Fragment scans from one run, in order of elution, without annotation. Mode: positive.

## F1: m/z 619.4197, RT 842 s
164.9143 = 15.1 / 174.0859 = 17.1 / 186.9620 = 16.6 / 188.9675 = 20.5 / 209.0753 = 15.1 / 302.1840 = 15.1 /
311.9467 = 16.6 / 341.1992 = 17.6 / 413.9616 = 18.8 / 540.0018 = 24.8 / 558.0126 = 30.2 / 617.3989 = 17.1 /
617.5029 = 42.3 / 619.4229 = 100.0

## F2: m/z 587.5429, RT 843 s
97.0638 = 12.1 / 150.1278 = 29.4 / 226.9501 = 13.1 / 227.9466 = 9.1 / 282.2172 = 10.0 / 285.2273 = 9.3 /
309.3216 = 9.8 / 320.9019 = 9.4 / 517.8212 = 9.4 / 522.8467 = 13.5 / 529.5028 = 10.5 / 585.4641 = 40.0 /
585.6243 = 13.3 / 587.5471 = 100.0

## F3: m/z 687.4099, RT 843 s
131.1674 = 15.6 / 150.1262 = 24.5 / 151.1326 = 24.7 / 209.0812 = 16.1 / 217.1051 = 14.1 / 218.1180 = 17.8 /
266.1730 = 14.1 / 297.1473 = 15.0 / 411.3341 = 14.3 / 617.5086 = 18.7 / 644.4909 = 14.3 / 684.5131 = 16.3 /
685.4410 = 53.6 / 687.4099 = 100.0

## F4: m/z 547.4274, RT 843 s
158.9610 = 40.5 / 173.0923 = 33.6 / 179.1111 = 37.4 / 262.9585 = 35.9 / 264.2575 = 33.6 / 265.1544 = 33.6 /
287.9668 = 35.1 / 306.9394 = 37.4 / 482.1500 = 40.5 / 488.4008 = 36.7 / 489.4360 = 32.8 / 545.3692 = 45.8 /
545.4979 = 68.7 / 547.4324 = 100.0

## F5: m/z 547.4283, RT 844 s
150.1237 = 32.8 / 151.1325 = 36.0 / 305.2953 = 31.7 / 352.9001 = 29.0 / 362.8507 = 33.3 / 432.8724 = 31.7 /
481.2587 = 41.4 / 503.3900 = 29.6 / 508.4349 = 37.6 / 530.5106 = 28.5 / 544.4120 = 31.7 / 544.4965 = 45.7 /
545.3956 = 44.1 / 547.4282 = 100.0

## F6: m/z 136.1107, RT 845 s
94.0733 = 1.2 / 95.0681 = 1.6 / 103.0513 = 1.2 / 104.0484 = 1.9 / 105.0489 = 1.6 / 106.0661 = 5.8 /
107.0696 = 3.8 / 108.0803 = 1.5 / 120.0800 = 12.2 / 121.0881 = 26.7 / 122.0900 = 6.6 / 123.0920 = 1.6 /
134.0957 = 15.0 / 136.1115 = 100.0

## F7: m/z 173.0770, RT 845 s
134.0986 = 6.8 / 135.1031 = 8.8 / 136.0578 = 4.2 / 146.0824 = 9.2 / 148.9786 = 10.1 / 158.0907 = 6.3 /
160.0997 = 7.1 / 173.0781 = 100.0

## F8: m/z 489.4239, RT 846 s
167.0680 = 15.5 / 216.9183 = 17.7 / 226.9460 = 20.3 / 240.2749 = 11.3 / 270.9702 = 11.3 / 321.2259 = 11.8 /
445.3412 = 11.3 / 486.4221 = 18.3 / 486.5045 = 11.3 / 487.3559 = 19.2 / 487.3969 = 14.2 / 487.4183 = 23.1 /
487.5130 = 13.1 / 489.4236 = 100.0

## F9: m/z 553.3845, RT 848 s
216.9200 = 11.9 / 270.9934 = 11.7 / 298.3452 = 13.2 / 313.1827 = 25.3 / 336.3274 = 11.9 / 486.9862 = 13.8 /
513.3915 = 14.6 / 533.4251 = 13.0 / 550.4139 = 13.6 / 550.6251 = 97.1 / 551.3609 = 32.8 / 551.4182 = 26.0 /
551.6301 = 100.0 / 553.3879 = 90.2

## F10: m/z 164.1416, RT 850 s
106.0797 = 2.4 / 118.0638 = 2.1 / 119.0672 = 2.2 / 120.0820 = 4.2 / 122.0918 = 2.2 / 134.0965 = 18.3 /
135.1043 = 26.5 / 136.1065 = 5.3 / 148.1113 = 4.1 / 149.1172 = 12.6 / 150.1205 = 2.6 / 161.1055 = 1.8 /
162.1307 = 4.3 / 164.1427 = 100.0

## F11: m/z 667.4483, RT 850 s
165.0627 = 33.6 / 173.1289 = 27.7 / 226.9552 = 32.4 / 260.8713 = 28.5 / 285.2108 = 28.5 / 311.2932 = 70.7 /
336.9265 = 30.9 / 430.9180 = 35.6 / 511.3821 = 36.7 / 627.4191 = 45.7 / 648.6290 = 32.8 / 648.6699 = 26.2 /
665.4658 = 34.8 / 667.4518 = 100.0

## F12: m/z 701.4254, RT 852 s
135.0031 = 4.7 / 136.1116 = 6.3 / 158.9607 = 7.1 / 173.0794 = 7.0 / 219.0687 = 5.2 / 226.9517 = 15.1 /
241.8237 = 5.0 / 267.1743 = 5.3 / 291.1811 = 4.7 / 380.2591 = 7.0 / 430.9125 = 17.2 / 563.4647 = 4.6 /
697.6354 = 4.5 / 701.4305 = 100.0

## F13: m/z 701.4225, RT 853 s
150.1266 = 24.7 / 158.9621 = 17.2 / 209.0583 = 9.6 / 226.9513 = 11.3 / 260.0910 = 9.0 / 345.1631 = 8.9 /
362.9307 = 10.8 / 430.9174 = 15.8 / 563.0040 = 10.2 / 563.4640 = 15.0 / 566.9044 = 11.2 / 633.8145 = 9.4 /
698.9655 = 11.5 / 701.4242 = 100.0

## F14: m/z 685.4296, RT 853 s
226.9439 = 14.2 / 327.0779 = 14.4 / 336.3571 = 12.3 / 383.1469 = 12.3 / 416.3344 = 12.3 / 599.4750 = 13.7 /
619.5273 = 26.4 / 640.9896 = 15.4 / 667.7828 = 14.8 / 682.5724 = 12.0 / 683.4118 = 20.5 / 683.4442 = 20.3 /
683.5422 = 17.1 / 685.4354 = 100.0

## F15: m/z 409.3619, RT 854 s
107.0865 = 10.4 / 121.1043 = 9.7 / 135.0017 = 24.4 / 145.1018 = 11.9 / 161.1309 = 9.5 / 173.1369 = 11.0 /
185.1299 = 9.5 / 216.9206 = 9.1 / 226.2312 = 10.1 / 255.2129 = 12.9 / 283.2406 = 12.3 / 407.2757 = 9.9 /
407.3654 = 14.2 / 409.3653 = 100.0

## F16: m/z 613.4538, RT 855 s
111.1193 = 14.8 / 135.0049 = 17.3 / 150.1255 = 24.5 / 173.0767 = 23.6 / 295.1987 = 15.7 / 307.2566 = 15.7 /
308.1608 = 14.3 / 310.3107 = 43.4 / 329.2350 = 16.1 / 406.9457 = 13.4 / 611.3995 = 18.6 / 611.4412 = 21.8 /
611.4873 = 37.0 / 613.4565 = 100.0

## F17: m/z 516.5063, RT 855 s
135.0016 = 10.1 / 158.9656 = 10.3 / 207.9605 = 10.7 / 213.0134 = 11.0 / 242.9282 = 10.1 / 305.1079 = 9.8 /
317.1766 = 11.8 / 380.9394 = 12.8 / 469.2974 = 10.3 / 475.3419 = 13.6 / 513.4108 = 10.3 / 513.8618 = 10.9 /
514.5394 = 12.5 / 516.5122 = 100.0

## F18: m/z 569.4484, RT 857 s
121.1063 = 7.5 / 151.1373 = 7.4 / 226.9496 = 14.6 / 265.9549 = 6.7 / 268.3037 = 7.9 / 362.9250 = 31.1 /
430.9129 = 8.2 / 520.5779 = 9.9 / 523.4790 = 6.8 / 530.5286 = 6.9 / 554.5632 = 7.7 / 567.4047 = 13.5 /
567.4670 = 9.7 / 569.4512 = 100.0

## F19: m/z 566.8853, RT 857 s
135.1055 = 37.4 / 158.9616 = 100.0 / 228.9601 = 27.9 / 293.8730 = 29.7 / 294.9337 = 32.4 / 362.9280 = 36.5 /
430.9144 = 44.6 / 520.5818 = 46.9 / 521.5667 = 26.6 / 563.3384 = 34.7 / 564.4643 = 24.3 / 564.5410 = 56.3 /
564.6460 = 48.7 / 565.3373 = 24.3

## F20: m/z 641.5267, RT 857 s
137.1139 = 9.8 / 150.1264 = 32.3 / 151.1300 = 15.4 / 189.1700 = 9.5 / 300.2289 = 10.0 / 357.2076 = 10.7 /
359.2206 = 21.7 / 463.2801 = 10.7 / 494.5661 = 11.2 / 599.4819 = 20.4 / 600.4790 = 13.6 / 639.4011 = 10.9 /
639.4902 = 12.2 / 641.5291 = 100.0

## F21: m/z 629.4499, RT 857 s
135.0037 = 20.9 / 270.9757 = 17.4 / 310.3104 = 25.0 / 321.2413 = 17.8 / 323.2547 = 100.0 / 324.2635 = 18.0 /
325.1749 = 27.5 / 340.1979 = 21.1 / 345.2004 = 17.2 / 563.5095 = 20.9 / 564.5247 = 18.4 / 627.4297 = 24.6 /
627.4481 = 21.9 / 629.4591 = 22.9

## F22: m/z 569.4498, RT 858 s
112.9582 = 9.5 / 128.0586 = 10.4 / 150.1298 = 14.9 / 177.1373 = 8.9 / 203.0558 = 9.2 / 226.9477 = 24.1 /
236.9885 = 16.7 / 255.2856 = 9.9 / 264.2669 = 8.7 / 362.9202 = 12.6 / 430.9096 = 11.7 / 566.5930 = 12.6 /
567.4744 = 10.7 / 569.4535 = 100.0

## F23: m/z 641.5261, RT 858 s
135.1101 = 9.4 / 150.1263 = 25.1 / 156.9892 = 9.1 / 200.9585 = 11.8 / 295.1298 = 9.8 / 419.3686 = 12.1 /
561.4835 = 9.8 / 599.4688 = 25.0 / 600.4778 = 15.3 / 604.3959 = 9.6 / 639.4039 = 17.2 / 639.4837 = 9.4 /
639.5256 = 12.3 / 641.5306 = 100.0

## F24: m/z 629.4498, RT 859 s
150.1256 = 14.5 / 173.1263 = 9.1 / 310.3040 = 22.9 / 321.2345 = 18.7 / 323.2557 = 100.0 / 325.1776 = 12.0 /
340.1965 = 24.3 / 341.2107 = 11.3 / 357.1975 = 14.4 / 404.9288 = 8.4 / 562.5141 = 22.1 / 627.4403 = 33.0 /
627.5456 = 10.2 / 629.4510 = 26.7

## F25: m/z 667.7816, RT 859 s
191.1763 = 14.4 / 265.0732 = 14.8 / 270.9720 = 21.9 / 311.2944 = 40.6 / 312.2933 = 38.6 / 362.9282 = 16.7 /
363.9243 = 14.4 / 599.4726 = 17.3 / 612.4715 = 13.9 / 627.4343 = 15.1 / 664.5696 = 17.8 / 664.6176 = 18.3 /
665.4651 = 19.2 / 667.7861 = 100.0

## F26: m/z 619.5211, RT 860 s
135.0022 = 60.3 / 150.1237 = 36.0 / 150.1480 = 36.0 / 151.1276 = 42.2 / 192.0165 = 39.1 / 217.1021 = 39.1 /
311.9557 = 37.9 / 329.2117 = 41.6 / 457.9751 = 36.0 / 469.9351 = 37.9 / 540.0130 = 76.4 / 616.4844 = 54.1 /
617.4846 = 97.5 / 619.5236 = 100.0

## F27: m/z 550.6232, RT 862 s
134.0182 = 6.7 / 150.1290 = 5.3 / 163.0311 = 5.2 / 221.9796 = 5.3 / 228.2321 = 5.3 / 265.9652 = 6.1 /
270.3061 = 5.7 / 298.3443 = 19.7 / 350.0349 = 5.4 / 509.3891 = 6.7 / 511.4089 = 8.4 / 548.3759 = 5.6 /
548.5206 = 7.0 / 550.6304 = 100.0

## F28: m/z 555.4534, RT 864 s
111.0625 = 7.1 / 161.1079 = 6.9 / 216.9193 = 10.2 / 218.9357 = 9.9 / 226.9540 = 12.5 / 264.2701 = 6.7 /
354.0111 = 7.7 / 396.2334 = 6.6 / 483.2382 = 6.3 / 496.5853 = 6.3 / 514.4134 = 7.5 / 516.5021 = 8.5 /
553.3979 = 16.6 / 555.4573 = 100.0

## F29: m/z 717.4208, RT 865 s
158.9645 = 32.4 / 203.1750 = 17.2 / 226.9508 = 35.5 / 243.1389 = 18.6 / 265.9617 = 17.2 / 310.9265 = 17.2 /
375.2722 = 19.7 / 420.8903 = 17.5 / 430.9327 = 21.4 / 441.2138 = 23.9 / 447.9041 = 21.1 / 497.2750 = 100.0 /
715.5627 = 25.6 / 717.4293 = 73.8

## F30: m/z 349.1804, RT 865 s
129.9869 = 8.6 / 150.1407 = 3.2 / 164.1448 = 7.0 / 211.0338 = 7.3 / 226.9529 = 5.0 / 265.9585 = 5.4 /
266.9721 = 6.2 / 347.1649 = 5.7 / 347.3327 = 7.4 / 349.1829 = 100.0

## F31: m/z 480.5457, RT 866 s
135.1194 = 11.0 / 158.9628 = 6.5 / 216.9169 = 6.5 / 226.9529 = 9.2 / 228.2663 = 8.0 / 253.2609 = 5.9 /
270.3156 = 6.1 / 340.9860 = 5.5 / 398.9876 = 8.1 / 416.2282 = 5.6 / 421.3395 = 5.6 / 476.0162 = 6.1 /
478.5322 = 9.8 / 480.5487 = 100.0

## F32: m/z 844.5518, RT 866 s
150.1262 = 100.0 / 151.1286 = 13.5 / 158.9646 = 30.5 / 165.1265 = 12.2 / 200.9627 = 13.7 / 216.1383 = 11.8 /
234.9586 = 14.3 / 484.9154 = 13.9 / 568.9005 = 11.4 / 574.5129 = 12.4 / 642.8342 = 12.0 / 709.8297 = 14.5 /
751.8563 = 12.0 / 779.5768 = 13.3

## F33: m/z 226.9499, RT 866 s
97.0971 = 89.3 / 109.0769 = 91.0 / 111.1150 = 94.6 / 118.9651 = 92.8 / 128.1442 = 82.1 / 142.1583 = 78.5 /
156.0804 = 82.1 / 166.1588 = 80.3 / 167.1788 = 91.0 / 177.1401 = 100.0 / 184.2046 = 80.3 / 211.1229 = 98.1 /
212.1253 = 83.9 / 225.1388 = 96.4

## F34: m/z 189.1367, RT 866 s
134.0950 = 41.3 / 134.8327 = 3.9 / 135.1047 = 15.5 / 146.0934 = 5.0 / 148.1114 = 5.7 / 149.1193 = 60.5 /
150.1245 = 5.4 / 151.0469 = 4.3 / 151.1283 = 6.6 / 159.0917 = 12.0 / 172.1117 = 4.7 / 174.1235 = 12.7 /
175.1353 = 6.0 / 189.1387 = 100.0

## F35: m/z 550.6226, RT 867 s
135.0107 = 5.7 / 158.9701 = 5.8 / 252.2655 = 7.9 / 264.2668 = 19.5 / 265.2699 = 7.4 / 282.2809 = 9.8 /
299.3450 = 7.0 / 507.6139 = 5.1 / 516.5084 = 5.0 / 534.5229 = 20.6 / 535.5234 = 12.0 / 548.4341 = 5.0 /
548.5204 = 7.3 / 550.6274 = 100.0

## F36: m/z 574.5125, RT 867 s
135.0084 = 11.1 / 150.1286 = 17.1 / 151.1300 = 13.6 / 158.9629 = 14.3 / 226.9553 = 14.9 / 270.2830 = 14.7 /
305.2292 = 11.1 / 385.1602 = 12.8 / 438.8972 = 10.9 / 485.3495 = 11.3 / 489.3345 = 17.7 / 572.5281 = 11.1 /
572.5875 = 12.6 / 574.5194 = 100.0

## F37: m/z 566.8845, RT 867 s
150.1310 = 12.8 / 158.9620 = 39.8 / 206.1018 = 14.7 / 226.9531 = 100.0 / 234.9281 = 14.0 / 311.2917 = 12.3 /
362.9223 = 73.0 / 430.9147 = 43.0 / 431.9177 = 13.0 / 520.5762 = 16.4 / 521.5822 = 12.8 / 523.3290 = 13.4 /
525.4127 = 12.1 / 564.6420 = 32.8

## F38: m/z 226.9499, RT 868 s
90.9779 = 100.0 / 97.1030 = 55.7 / 109.1015 = 50.0 / 112.1222 = 59.4 / 143.1615 = 60.4 / 158.9655 = 89.6 /
165.1343 = 68.8 / 166.1615 = 39.6 / 170.1539 = 48.1 / 184.1049 = 60.4 / 184.2048 = 42.4 / 210.1214 = 44.3 /
211.1178 = 50.0 / 225.1439 = 53.8

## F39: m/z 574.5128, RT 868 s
128.9521 = 7.7 / 135.0084 = 7.8 / 150.1232 = 8.9 / 226.9500 = 15.2 / 227.9556 = 9.5 / 244.9312 = 7.7 /
272.1809 = 9.1 / 373.0551 = 8.1 / 437.8728 = 12.1 / 488.3302 = 10.3 / 499.2549 = 8.4 / 571.5953 = 13.1 /
572.5217 = 11.2 / 574.5181 = 100.0

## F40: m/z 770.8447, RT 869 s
142.9449 = 14.2 / 150.1280 = 44.7 / 158.9645 = 32.8 / 167.9802 = 20.2 / 226.9506 = 100.0 / 430.9110 = 16.7 /
498.9004 = 29.8 / 534.2056 = 14.9 / 566.9007 = 19.7 / 600.4301 = 13.8 / 634.8892 = 17.0 / 702.8419 = 15.4 /
702.8746 = 21.1 / 768.5893 = 15.6

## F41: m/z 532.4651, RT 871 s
191.0638 = 14.7 / 219.1777 = 11.8 / 226.9520 = 31.1 / 235.1818 = 11.8 / 236.1777 = 12.9 / 255.2544 = 11.8 /
264.2578 = 16.8 / 265.2736 = 14.0 / 467.2347 = 11.4 / 494.3670 = 11.6 / 508.6152 = 12.3 / 516.5273 = 14.2 /
530.5012 = 12.5 / 532.4678 = 100.0

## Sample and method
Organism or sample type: Fusobacterium nucleatum
Mass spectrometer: maXis
Material: biofilm extract
Data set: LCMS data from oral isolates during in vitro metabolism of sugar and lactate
